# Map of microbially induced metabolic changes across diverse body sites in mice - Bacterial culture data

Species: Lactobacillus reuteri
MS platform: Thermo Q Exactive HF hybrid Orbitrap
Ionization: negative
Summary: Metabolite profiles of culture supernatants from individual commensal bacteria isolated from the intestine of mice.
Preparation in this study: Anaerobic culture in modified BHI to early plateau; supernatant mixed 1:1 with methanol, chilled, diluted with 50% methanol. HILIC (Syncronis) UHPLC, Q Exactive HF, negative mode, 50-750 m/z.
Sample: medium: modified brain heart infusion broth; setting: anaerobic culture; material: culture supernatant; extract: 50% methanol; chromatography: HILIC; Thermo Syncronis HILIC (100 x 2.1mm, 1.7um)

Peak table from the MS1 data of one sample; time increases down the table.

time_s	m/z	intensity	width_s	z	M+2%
499	373.171	8.0e4	5	1	-
499	332.145	7.8e4	6	1	-
499	514.249	5.3e4	4	-	-
499	560.255	5.1e4	3	1	-
499	236.014	4.0e4	3	-	-
499	88.040	2.9e4	4	-	-
499	147.042	2.8e4	3	-	-
499	371.192	2.8e4	3	-	-
499	309.108	2.6e4	3	-	-
499	361.171	2.5e4	4	-	-
499	165.018	2.4e4	3	-	-
499	417.197	2.3e4	4	-	-
499	445.192	2.2e4	7	-	-
499	259.129	2.0e4	3	-	-
499	359.192	1.8e4	4	-	-
499	500.234	1.8e4	4	-	-
499	407.165	1.4e4	4	-	-
499	431.150	1.4e4	3	-	-
499	645.307	1.4e4	4	-	-
499	405.205	1.3e4	4	-	-
499	443.213	1.2e4	3	-	-
500	543.276	1.1e5	3	-	-
500	475.202	1.1e5	3	-	-
500	685.316	8.7e4	3	2	-
500	360.140	6.2e4	3	-	-
500	463.148	4.9e4	2	-	-
500	502.213	3.6e4	3	1	-
500	716.344	3.6e4	3	-	-
500	188.103	3.2e4	3	-	-
500	489.200	3.1e4	3	-	-
500	299.135	1.9e4	3	-	-
500	501.229	1.8e4	3	-	-
500	458.224	1.5e4	4	-	-
500	365.155	1.3e4	4	-	-
501	287.135	4.3e4	3	-	-
501	431.176	4.1e4	3	-	-
501	173.092	3.7e4	4	-	-
501	213.048	3.0e4	4	-	-
501	336.130	1.9e4	4	-	-
501	272.124	1.5e4	4	-	-
502	428.213	7.6e4	4	1	-
502	604.245	4.8e4	3	-	-
502	547.234	3.5e4	2	-	-
502	413.163	1.7e4	7	-	-
502	444.208	1.3e4	7	-	-
502	457.192	1.2e4	5	-	-
502	613.263	4.6e4	3	1	-
502	628.307	3.7e4	5	1	-
502	573.250	3.2e4	3	-	-
502	252.145	2.0e4	3	-	-
502	355.172	1.9e4	2	-	-
503	242.075	1.2e5	3	-	-
503	463.265	2.3e4	4	-	-
504	243.059	8.0e4	3	-	-
504	267.145	7.8e4	4	-	-
504	232.093	5.6e4	2	-	-
504	566.748	5.2e4	3	2	-
504	129.936	4.2e4	12	-	-
504	290.134	4.0e4	3	-	-
504	288.119	3.2e4	4	-	-
504	306.093	3.1e4	8	-	-
504	188.103	2.7e4	3	-	-
504	310.100	1.4e4	3	-	-
504	511.212	1.3e4	3	-	-
505	201.957	7.7e4	17	-	-
505	660.308	4.8e4	4	1	-
505	346.054	4.4e4	5	-	-
505	371.264	4.3e4	6	1	-
505	327.166	3.7e4	3	-	-
505	157.011	2.6e4	7	-	-
505	519.239	1.7e4	4	-	-
505	134.864	1.5e4	13	-	-
505	429.197	1.3e4	4	-	-
505	175.957	1.3e4	20	-	-
505	586.282	7.2e4	4	1	5
505	461.187	5.3e4	4	1	-
505	559.268	3.8e4	3	-	-
505	318.129	3.0e4	6	1	-
505	172.946	2.7e4	14	-	-
505	456.208	2.3e4	5	-	-
505	391.233	1.4e4	5	-	-
505	529.260	1.3e4	4	-	-
505	245.946	1.2e4	16	-	-
506	746.352	1.1e5	3	1	-
506	332.145	8.7e4	3	1	-
506	276.119	4.9e4	6	1	-
506	630.305	4.4e4	5	-	-
506	171.006	3.1e4	3	-	-
506	126.880	2.7e4	4	-	-
506	511.322	2.6e4	3	-	-
506	132.867	2.3e4	6	-	-
506	474.218	1.4e4	4	-	-
506	128.877	1.4e4	4	-	-
506	169.952	1.3e4	13	-	-
506	119.924	1.3e4	22	-	-
507	203.066	1.0e5	5	1	-
507	210.087	9.6e4	3	-	-
507	403.181	8.1e4	4	1	-
507	170.870	3.9e4	4	-	-
507	301.129	3.8e4	3	-	-
507	676.303	3.3e4	3	-	-
507	180.899	1.5e4	5	-	-
507	296.085	1.4e4	4	-	-
508	260.087	8.6e4	2	-	-
508	246.108	8.4e4	4	-	-
508	464.122	7.3e4	2	-	-
508	365.194	5.4e4	2	-	-
508	435.234	4.9e4	3	-	-
508	432.184	4.8e4	2	-	-
508	722.297	4.2e4	3	-	-
508	202.082	3.3e4	3	-	-
508	488.197	2.8e4	5	1	-
508	385.255	2.0e4	3	-	-
508	419.176	1.9e4	3	-	-
508	357.249	9.7e4	5	1	-
508	487.214	8.0e4	3	-	-
508	385.171	3.7e4	2	-	-
508	373.171	3.6e4	3	-	-
508	433.192	3.5e4	3	-	-
508	414.270	1.8e4	4	-	-
508	306.129	1.8e4	4	-	-
508	421.219	1.8e4	5	-	-
508	454.301	1.4e4	4	-	-
509	547.224	8.2e4	2	2	-
509	414.197	6.3e4	2	-	-
509	346.124	5.2e4	3	-	-
509	460.203	4.5e4	3	-	-
509	544.224	2.5e4	2	-	-
509	526.249	2.3e4	3	-	-
509	367.070	2.2e4	3	-	-
509	313.150	1.3e4	5	-	-
510	191.066	1.1e5	3	-	-
510	292.165	1.0e5	2	-	-
510	324.166	7.3e4	6	1	-
510	368.192	7.2e4	3	1	-
510	704.327	6.8e4	5	-	-
510	253.129	5.1e4	2	-	-
510	262.103	3.5e4	4	-	-
510	357.176	2.5e4	4	-	-
510	273.119	2.1e4	4	-	-
510	587.266	1.8e4	4	-	-
510	355.233	1.4e4	3	-	-
510	357.224	1.3e4	3	-	-
511	395.203	1.2e5	2	-	-
511	311.036	8.2e4	5	1	8
511	373.207	8.0e4	3	-	-
511	259.103	6.3e4	2	-	-
511	286.187	6.2e4	3	-	-
511	352.197	4.2e4	4	-	-
511	185.056	2.8e4	3	-	-
511	343.208	2.6e4	5	-	-
511	341.145	2.5e4	3	-	-
511	431.179	2.1e4	5	-	-
511	691.232	1.7e4	3	-	-
511	543.239	1.6e4	4	-	-
511	201.124	1.6e4	3	-	-
511	88.040	1.1e5	5	-	-
511	343.233	3.8e4	3	-	-
511	329.218	3.8e4	4	-	-
511	188.067	3.2e4	3	-	-
511	304.114	2.0e4	7	-	-
511	487.286	2.0e4	2	-	-
511	200.017	1.9e4	4	-	-
511	292.114	1.9e4	3	-	-
511	115.003	1.8e4	5	-	-
511	358.106	1.6e4	3	-	-
511	329.145	1.6e4	4	-	-
512	396.187	6.6e4	3	-	-
512	218.077	3.3e4	3	-	-
512	433.155	2.9e4	4	-	-
512	285.101	2.8e4	3	-	-
512	132.867	2.6e4	4	-	-
512	453.208	2.6e4	4	-	-
512	429.197	2.5e4	3	-	-
513	257.124	6.7e4	5	1	14
513	559.234	6.5e4	4	1	-
513	290.098	4.0e4	3	-	-
513	78.959	3.9e4	4	-	-
513	171.910	3.5e4	8	-	-
513	594.250	2.9e4	12	-	-
513	238.993	2.8e4	4	-	-
513	543.687	2.8e4	3	2	-
513	452.286	1.6e4	3	-	-
513	430.229	1.4e4	8	-	-
513	345.140	1.2e4	4	-	-
514	371.155	1.2e5	2	-	-
514	260.087	1.1e5	3	-	-
514	575.229	1.1e5	3	1	-
514	147.029	5.6e4	11	-	-
514	222.048	5.2e4	3	-	-
514	359.228	4.1e4	5	-	-
514	253.986	3.7e4	2	-	-
514	308.160	3.5e4	2	-	-
514	190.017	3.0e4	6	1	-
514	155.059	2.8e4	3	-	-
514	191.986	2.6e4	2	-	-
514	93.045	2.1e4	8	-	-
514	236.022	2.0e4	4	-	-
514	415.229	2.0e4	6	-	-
514	549.276	1.5e4	4	-	-
